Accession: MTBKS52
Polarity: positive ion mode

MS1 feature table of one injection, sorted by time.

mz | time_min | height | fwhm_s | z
527.543 | 15.43 | 3.4e1 | 4 | -
514.521 | 15.43 | 2.7e1 | 10 | -
453.780 | 15.43 | 2.2e1 | 5 | -
117.960 | 15.43 | 1.8e1 | 8 | -
632.599 | 15.44 | 6.3e1 | 5 | -
675.648 | 15.44 | 2.6e1 | 9 | -
470.470 | 15.44 | 2.6e1 | 10 | -
571.475 | 15.44 | 1.9e1 | 8 | -
113.513 | 15.44 | 1.2e1 | 9 | -
501.357 | 15.44 | 1.1e1 | 6 | -
520.480 | 15.45 | 6.5e1 | 10 | -
648.636 | 15.45 | 5.8e1 | 14 | -
688.668 | 15.45 | 4.2e1 | 7 | 1
541.539 | 15.45 | 3.6e1 | 5 | -
673.624 | 15.45 | 2.9e1 | 4 | -
631.598 | 15.45 | 2.7e1 | 3 | -
369.285 | 15.45 | 2.2e1 | 9 | -
284.907 | 15.45 | 2.0e1 | 3 | -
499.497 | 15.45 | 1.8e1 | 6 | -
137.961 | 15.45 | 1.1e1 | 3 | -
600.547 | 15.46 | 5.0e1 | 17 | -
383.274 | 15.46 | 5.0e1 | 7 | 1
146.979 | 15.46 | 3.4e1 | 4 | -
547.499 | 15.46 | 3.0e1 | 4 | -
138.974 | 15.46 | 2.6e1 | 4 | -
165.994 | 15.46 | 2.5e1 | 6 | -
696.626 | 15.46 | 1.8e1 | 6 | -
457.317 | 15.46 | 1.7e1 | 5 | -
701.666 | 15.46 | 1.7e1 | 8 | -
608.604 | 15.47 | 6.8e1 | 12 | -
591.562 | 15.47 | 4.8e1 | 14 | -
500.504 | 15.47 | 2.4e1 | 11 | -
692.703 | 15.47 | 2.2e1 | 4 | -
680.588 | 15.47 | 1.6e1 | 4 | -
469.456 | 15.47 | 1.4e1 | 9 | -
455.436 | 15.47 | 1.2e1 | 6 | -
662.646 | 15.47 | 5.4e1 | 12 | -
186.979 | 15.47 | 4.7e1 | 18 | -
677.664 | 15.47 | 3.2e1 | 7 | -
530.461 | 15.47 | 2.7e1 | 11 | -
569.588 | 15.47 | 2.1e1 | 4 | -
655.590 | 15.47 | 1.4e1 | 4 | -
496.480 | 15.48 | 6.4e1 | 18 | -
182.962 | 15.48 | 6.0e1 | 21 | -
579.553 | 15.48 | 4.7e1 | 9 | -
223.986 | 15.48 | 4.5e1 | 8 | -
660.645 | 15.48 | 4.3e1 | 4 | -
572.510 | 15.48 | 4.2e1 | 5 | -
645.608 | 15.48 | 3.3e1 | 12 | -
665.664 | 15.48 | 2.6e1 | 3 | -
596.598 | 15.49 | 6.8e1 | 16 | -
630.582 | 15.49 | 4.6e1 | 9 | -
563.533 | 15.49 | 4.5e1 | 7 | -
603.557 | 15.49 | 4.1e1 | 9 | -
100.956 | 15.49 | 1.7e1 | 7 | -
696.650 | 15.49 | 1.6e1 | 6 | -
619.409 | 15.49 | 1.1e1 | 6 | -
644.596 | 15.50 | 5.5e1 | 6 | -
658.621 | 15.50 | 3.9e1 | 4 | -
511.498 | 15.50 | 3.9e1 | 5 | -
399.302 | 15.50 | 1.2e1 | 5 | -
595.583 | 15.51 | 4.2e1 | 6 | -
575.534 | 15.51 | 3.9e1 | 4 | -
518.473 | 15.51 | 3.3e1 | 4 | -
615.560 | 15.51 | 2.5e1 | 4 | -
158.965 | 15.51 | 2.3e1 | 5 | -
539.531 | 15.52 | 4.6e1 | 5 | -
558.502 | 15.52 | 4.5e1 | 7 | -
581.565 | 15.52 | 4.4e1 | 4 | -
656.596 | 15.52 | 4.1e1 | 10 | -
668.605 | 15.52 | 2.4e1 | 7 | -
483.465 | 15.52 | 2.3e1 | 3 | -
599.515 | 15.52 | 2.0e1 | 13 | -
136.019 | 15.52 | 1.2e1 | 3 | -
616.583 | 15.53 | 5.8e1 | 7 | -
674.646 | 15.53 | 4.6e1 | 12 | -
146.982 | 15.53 | 3.0e1 | 3 | -
527.536 | 15.53 | 2.8e1 | 6 | -
338.340 | 15.53 | 2.5e1 | 3 | -
706.707 | 15.53 | 2.0e1 | 3 | -
487.353 | 15.53 | 1.3e1 | 5 | -
167.988 | 15.53 | 1.1e1 | 7 | -
702.688 | 15.53 | 3.3e1 | 6 | -
486.495 | 15.53 | 1.5e1 | 5 | -
742.709 | 15.53 | 1.5e1 | 5 | -
676.657 | 15.54 | 4.7e1 | 12 | -
642.588 | 15.54 | 4.2e1 | 3 | -
440.423 | 15.54 | 1.1e1 | 7 | -
541.544 | 15.55 | 4.3e1 | 12 | -
523.499 | 15.55 | 3.6e1 | 3 | -
617.578 | 15.55 | 3.5e1 | 6 | -
143.068 | 15.55 | 3.0e1 | 12 | -
471.333 | 15.55 | 1.9e1 | 5 | -
579.564 | 15.56 | 5.9e1 | 7 | -
619.589 | 15.56 | 4.6e1 | 4 | -
542.543 | 15.56 | 3.6e1 | 5 | -
492.455 | 15.56 | 3.6e1 | 6 | -
497.471 | 15.56 | 2.6e1 | 5 | -
732.712 | 15.56 | 2.3e1 | 7 | -
245.878 | 15.56 | 1.8e1 | 6 | -
456.439 | 15.56 | 1.5e1 | 5 | -
472.479 | 15.56 | 1.5e1 | 8 | -
498.493 | 15.57 | 5.3e1 | 8 | -
586.536 | 15.57 | 4.6e1 | 11 | -
647.615 | 15.57 | 3.9e1 | 5 | -
700.657 | 15.57 | 2.9e1 | 6 | -
573.504 | 15.57 | 2.7e1 | 10 | -
759.576 | 15.57 | 1.8e1 | 3 | -
306.889 | 15.57 | 1.8e1 | 6 | -
560.511 | 15.58 | 6.4e1 | 8 | -
186.976 | 15.58 | 4.1e1 | 4 | -
561.511 | 15.58 | 4.0e1 | 7 | -
686.646 | 15.58 | 3.5e1 | 12 | 1
142.990 | 15.58 | 3.4e1 | 21 | -
547.500 | 15.58 | 3.4e1 | 10 | -
611.618 | 15.58 | 2.6e1 | 6 | -
478.437 | 15.58 | 2.1e1 | 4 | -
103.955 | 15.58 | 1.9e1 | 18 | -
505.449 | 15.58 | 1.4e1 | 5 | -
650.648 | 15.58 | 5.5e1 | 11 | -
553.544 | 15.58 | 5.4e1 | 15 | -
537.517 | 15.58 | 5.3e1 | 11 | -
572.509 | 15.58 | 4.8e1 | 4 | -
628.575 | 15.58 | 4.6e1 | 14 | -
482.461 | 15.58 | 4.2e1 | 3 | -
614.551 | 15.58 | 4.1e1 | 2 | -
146.977 | 15.58 | 3.1e1 | 3 | -
504.448 | 15.58 | 2.5e1 | 10 | -
601.533 | 15.58 | 2.5e1 | 6 | -
577.535 | 15.59 | 4.1e1 | 4 | -
688.660 | 15.59 | 3.6e1 | 4 | 1
575.406 | 15.59 | 1.6e1 | 5 | -
595.587 | 15.60 | 4.0e1 | 4 | -
758.557 | 15.60 | 3.2e1 | 7 | -
529.522 | 15.60 | 1.9e1 | 3 | -
464.411 | 15.60 | 1.5e1 | 6 | -
101.964 | 15.60 | 1.5e1 | 8 | -
362.920 | 15.60 | 9.1e0 | 4 | -
610.610 | 15.61 | 5.9e1 | 5 | -
638.653 | 15.61 | 5.3e1 | 7 | -
110.015 | 15.61 | 2.1e1 | 5 | -
532.486 | 15.62 | 5.2e1 | 10 | -
525.513 | 15.62 | 3.9e1 | 8 | -
537.509 | 15.62 | 3.9e1 | 5 | -
523.493 | 15.62 | 3.5e1 | 4 | -
456.459 | 15.62 | 1.5e1 | 4 | -
124.963 | 15.62 | 1.3e1 | 4 | -
535.499 | 15.63 | 3.9e1 | 5 | -
468.461 | 15.63 | 2.7e1 | 6 | -
675.666 | 15.63 | 2.5e1 | 4 | -
481.435 | 15.63 | 1.2e1 | 5 | -
662.653 | 15.64 | 6.3e1 | 3 | -
605.575 | 15.64 | 5.0e1 | 6 | -
539.526 | 15.64 | 4.6e1 | 7 | -
591.564 | 15.64 | 4.5e1 | 3 | -
146.981 | 15.64 | 3.0e1 | 3 | -
493.462 | 15.64 | 1.9e1 | 5 | -
158.089 | 15.64 | 8.7e0 | 5 | -
627.545 | 15.64 | 2.0e1 | 5 | -
137.961 | 15.64 | 1.1e1 | 3 | -
508.484 | 15.65 | 6.6e1 | 12 | -
482.470 | 15.65 | 4.5e1 | 6 | -
631.579 | 15.65 | 3.6e1 | 5 | -
509.479 | 15.65 | 2.9e1 | 6 | -
527.530 | 15.65 | 2.7e1 | 4 | -
284.908 | 15.65 | 1.5e1 | 6 | -
579.571 | 15.66 | 5.8e1 | 3 | -
577.543 | 15.66 | 5.7e1 | 16 | -
498.491 | 15.66 | 5.6e1 | 3 | -
676.663 | 15.66 | 5.6e1 | 8 | -
664.668 | 15.66 | 5.1e1 | 6 | -
659.627 | 15.66 | 3.0e1 | 3 | -
704.700 | 15.66 | 3.0e1 | 4 | -
583.596 | 15.66 | 2.7e1 | 3 | -
110.017 | 15.66 | 2.3e1 | 4 | -
140.993 | 15.67 | 6.3e1 | 13 | -
520.475 | 15.67 | 6.1e1 | 13 | 1
533.482 | 15.67 | 2.7e1 | 7 | -
495.467 | 15.67 | 2.3e1 | 7 | -
708.709 | 15.67 | 1.9e1 | 6 | -
610.624 | 15.68 | 6.1e1 | 4 | -
692.686 | 15.68 | 4.2e1 | 3 | -
572.518 | 15.68 | 4.1e1 | 3 | -
597.604 | 15.68 | 4.0e1 | 10 | -
642.582 | 15.68 | 3.9e1 | 4 | -
706.693 | 15.68 | 3.3e1 | 5 | -
138.978 | 15.68 | 2.1e1 | 4 | -
486.505 | 15.68 | 1.8e1 | 10 | -
498.497 | 15.69 | 5.6e1 | 14 | -
570.581 | 15.69 | 3.6e1 | 7 | -
680.701 | 15.69 | 3.0e1 | 4 | -
500.506 | 15.69 | 2.1e1 | 5 | -
729.695 | 15.69 | 2.0e1 | 4 | -
454.441 | 15.69 | 1.7e1 | 6 | -
480.448 | 15.69 | 3.4e1 | 7 | -
698.654 | 15.69 | 2.7e1 | 8 | -
136.022 | 15.69 | 1.6e1 | 12 | -
114.013 | 15.69 | 1.3e1 | 6 | -
546.494 | 15.70 | 6.2e1 | 27 | -
555.559 | 15.70 | 4.1e1 | 16 | -
